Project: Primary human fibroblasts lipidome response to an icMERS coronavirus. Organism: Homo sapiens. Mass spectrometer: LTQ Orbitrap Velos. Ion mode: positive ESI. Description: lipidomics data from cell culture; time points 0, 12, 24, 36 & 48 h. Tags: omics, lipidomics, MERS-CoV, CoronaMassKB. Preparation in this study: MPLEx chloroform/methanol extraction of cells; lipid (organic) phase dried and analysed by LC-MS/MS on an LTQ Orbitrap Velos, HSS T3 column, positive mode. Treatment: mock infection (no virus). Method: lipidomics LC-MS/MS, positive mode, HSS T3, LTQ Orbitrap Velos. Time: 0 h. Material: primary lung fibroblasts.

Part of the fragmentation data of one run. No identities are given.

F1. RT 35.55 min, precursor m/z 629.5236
- 364.2843 / 35
- 431.3792 / 215
- 461.4273 / 48
- 475.5329 / 68
- 487.4471 / 82
- 517.4526 / 999
- 518.4707 / 96
- 543.4974 / 171
- 571.4401 / 26
- 599.6873 / 31

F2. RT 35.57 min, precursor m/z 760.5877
- 183.9262 / 999
- 504.3583 / 31
- 575.6631 / 121
- 606.8391 / 23
- 619.6512 / 23
- 742.7214 / 131
- 743.6330 / 47

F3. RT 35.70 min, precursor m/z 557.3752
- 128.9534 / 22
- 295.1460 / 148
- 389.1898 / 79
- 445.2498 / 913
- 501.3127 / 999
- 557.3759 / 278

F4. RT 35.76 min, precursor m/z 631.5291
- 431.4033 / 101
- 432.3888 / 204
- 433.3779 / 108
- 476.4672 / 128
- 488.4975 / 82
- 517.4854 / 206
- 518.4830 / 999
- 519.4697 / 874
- 544.5493 / 146
- 545.5472 / 110

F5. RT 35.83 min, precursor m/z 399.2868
- 199.0651 / 86
- 255.2789 / 157
- 273.1161 / 114
- 299.1797 / 999
- 325.2574 / 66
- 340.1686 / 66
- 353.3941 / 89
- 363.3404 / 73
- 381.3703 / 485
- 382.3039 / 57

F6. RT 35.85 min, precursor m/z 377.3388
- 191.1082 / 102
- 195.1562 / 100
- 293.1471 / 240
- 303.2594 / 115
- 307.3258 / 104
- 317.1942 / 151
- 319.3958 / 197
- 321.3643 / 181
- 359.3022 / 999
- 360.3281 / 116

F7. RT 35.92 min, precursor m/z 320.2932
- 124.0090 / 252
- 127.0205 / 182
- 137.0149 / 172
- 163.9724 / 245
- 209.0894 / 458
- 234.9592 / 282
- 263.1540 / 278
- 279.0438 / 175
- 302.2753 / 999
- 303.1996 / 703

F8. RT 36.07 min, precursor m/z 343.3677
- 90.9842 / 502
- 92.9022 / 395
- 107.1403 / 423
- 119.1279 / 413
- 149.8741 / 478
- 157.0928 / 636
- 162.9426 / 447
- 176.8029 / 442
- 240.2333 / 999
- 268.3255 / 495

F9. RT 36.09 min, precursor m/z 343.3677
- 179.1294 / 199
- 240.2768 / 594
- 243.2040 / 418
- 258.1111 / 168
- 259.1475 / 599
- 261.0796 / 155
- 273.2962 / 206
- 287.2864 / 589
- 325.3445 / 999
- 326.1811 / 344

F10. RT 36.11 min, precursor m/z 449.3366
- 137.0405 / 40
- 193.2240 / 44
- 277.2582 / 42
- 367.0822 / 58
- 376.4280 / 80
- 403.8328 / 55
- 404.8402 / 78
- 421.4984 / 55
- 431.4551 / 999
- 432.4525 / 78

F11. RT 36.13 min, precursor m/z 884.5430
- 324.3570 / 346
- 588.2114 / 331
- 782.6448 / 267
- 797.6729 / 999
- 799.6527 / 512
- 807.4984 / 386
- 824.9702 / 462
- 825.5737 / 525
- 826.8755 / 353
- 866.8167 / 911

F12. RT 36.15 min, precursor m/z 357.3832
- 165.1495 / 184
- 229.0838 / 180
- 231.1302 / 347
- 269.2834 / 331
- 283.2154 / 163
- 295.3261 / 181
- 297.3167 / 165
- 299.1448 / 244
- 340.3810 / 999
- 348.7668 / 287
